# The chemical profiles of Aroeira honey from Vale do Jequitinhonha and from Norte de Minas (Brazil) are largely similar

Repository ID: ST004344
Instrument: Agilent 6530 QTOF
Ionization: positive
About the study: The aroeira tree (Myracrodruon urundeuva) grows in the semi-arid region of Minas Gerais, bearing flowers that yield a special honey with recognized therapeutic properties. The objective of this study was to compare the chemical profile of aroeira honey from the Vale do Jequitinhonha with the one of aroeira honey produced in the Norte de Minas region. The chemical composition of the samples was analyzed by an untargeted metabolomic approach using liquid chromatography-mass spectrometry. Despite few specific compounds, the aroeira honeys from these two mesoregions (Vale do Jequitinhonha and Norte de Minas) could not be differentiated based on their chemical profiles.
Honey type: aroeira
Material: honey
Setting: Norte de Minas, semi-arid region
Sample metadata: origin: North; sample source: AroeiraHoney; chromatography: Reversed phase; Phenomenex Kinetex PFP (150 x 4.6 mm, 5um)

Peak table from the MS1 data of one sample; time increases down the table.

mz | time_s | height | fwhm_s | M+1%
171.101 | 692 | 2.1e3 | 5 | -
136.112 | 692 | 1.9e3 | 34 | -
279.113 | 692 | 1.4e3 | 4 | -
321.129 | 692 | 1.2e3 | 4 | -
142.948 | 692 | 1.1e3 | 10 | -
311.013 | 692 | 1.0e3 | 3 | -
299.161 | 692 | 1.0e3 | 11 | -
273.094 | 692 | 9.3e2 | 8 | -
153.022 | 693 | 3.0e3 | 4 | -
135.080 | 693 | 2.6e3 | 4 | -
459.128 | 693 | 2.2e3 | 4 | -
513.141 | 693 | 1.8e3 | 4 | -
213.081 | 693 | 1.8e3 | 6 | -
231.053 | 693 | 1.7e3 | 5 | -
453.114 | 693 | 1.6e3 | 5 | -
505.209 | 693 | 1.4e3 | 5 | -
455.182 | 693 | 1.4e3 | 7 | -
253.108 | 693 | 1.3e3 | 4 | -
475.097 | 693 | 1.3e3 | 3 | -
309.089 | 693 | 1.3e3 | 5 | -
465.143 | 693 | 1.3e3 | 3 | -
647.228 | 693 | 1.3e3 | 3 | -
240.136 | 693 | 1.3e3 | 5 | -
270.117 | 693 | 1.1e3 | 14 | -
443.801 | 693 | 9.5e2 | 45 | -
225.109 | 693 | 9.0e2 | 4 | -
603.268 | 693 | 3.5e3 | 3 | -
325.036 | 693 | 3.2e3 | 5 | -
153.091 | 693 | 2.5e3 | 5 | -
252.109 | 693 | 2.1e3 | 4 | -
407.123 | 693 | 2.1e3 | 5 | -
443.156 | 693 | 1.6e3 | 4 | -
279.087 | 693 | 1.6e3 | 5 | -
609.261 | 693 | 1.5e3 | 3 | -
481.108 | 693 | 1.4e3 | 4 | -
433.136 | 693 | 1.3e3 | 3 | -
167.037 | 693 | 1.3e3 | 4 | -
393.189 | 693 | 1.2e3 | 6 | -
143.061 | 693 | 1.1e3 | 11 | -
311.134 | 693 | 1.1e3 | 5 | -
347.016 | 693 | 1.0e3 | 8 | -
253.143 | 693 | 1.0e3 | 5 | -
379.280 | 693 | 9.0e2 | 12 | -
257.135 | 694 | 3.3e3 | 9 | -
157.121 | 694 | 1.5e3 | 7 | -
235.091 | 694 | 1.3e3 | 5 | -
351.138 | 694 | 1.3e3 | 11 | -
383.153 | 694 | 1.2e3 | 6 | -
361.144 | 694 | 1.2e3 | 13 | -
167.106 | 694 | 1.1e3 | 30 | -
389.181 | 694 | 1.1e3 | 3 | -
641.335 | 694 | 2.1e3 | 4 | -
281.099 | 694 | 1.4e3 | 12 | -
245.033 | 694 | 1.3e3 | 5 | -
311.140 | 694 | 1.3e3 | 17 | -
251.125 | 694 | 1.2e3 | 8 | -
195.118 | 694 | 1.2e3 | 5 | -
243.113 | 694 | 1.1e3 | 4 | -
283.117 | 694 | 9.5e2 | 3 | -
133.013 | 694 | 9.1e2 | 4 | -
265.100 | 695 | 1.6e3 | 9 | -
307.113 | 695 | 1.2e3 | 7 | -
311.010 | 695 | 1.1e3 | 3 | -
201.125 | 696 | 1.2e3 | 8 | -
128.143 | 696 | 1.1e3 | 23 | -
263.158 | 696 | 1.0e3 | 14 | -
141.055 | 696 | 2.3e3 | 4 | -
198.126 | 696 | 1.6e3 | 11 | -
217.105 | 696 | 1.4e3 | 17 | -
311.108 | 696 | 1.3e3 | 4 | -
111.092 | 696 | 9.9e2 | 5 | -
259.120 | 696 | 9.8e2 | 4 | -
165.092 | 696 | 9.3e2 | 9 | -
152.016 | 696 | 9.2e2 | 8 | -
255.171 | 696 | 9.1e2 | 5 | -
229.141 | 697 | 2.6e3 | 5 | -
135.116 | 697 | 2.5e3 | 5 | -
150.127 | 697 | 1.6e3 | 20 | -
373.182 | 697 | 1.5e3 | 3 | -
111.080 | 697 | 1.4e3 | 3 | -
153.130 | 697 | 1.1e3 | 6 | -
368.068 | 697 | 1.1e3 | 23 | -
237.108 | 697 | 1.0e3 | 10 | -
197.117 | 697 | 3.6e3 | 5 | -
109.075 | 697 | 2.7e3 | 17 | -
137.096 | 697 | 2.2e3 | 5 | -
331.110 | 697 | 1.9e3 | 24 | -
234.150 | 697 | 1.0e3 | 6 | -
269.098 | 698 | 1.5e3 | 6 | -
307.106 | 698 | 1.2e3 | 5 | -
127.073 | 698 | 1.1e3 | 11 | -
123.045 | 698 | 9.8e2 | 4 | -
139.073 | 698 | 9.6e2 | 3 | -
138.100 | 698 | 9.2e2 | 9 | -
227.125 | 698 | 2.9e3 | 7 | -
217.081 | 698 | 1.6e3 | 5 | -
317.120 | 698 | 1.1e3 | 5 | -
385.144 | 698 | 9.2e2 | 6 | -
261.104 | 699 | 1.9e3 | 6 | -
532.295 | 699 | 1.7e3 | 4 | -
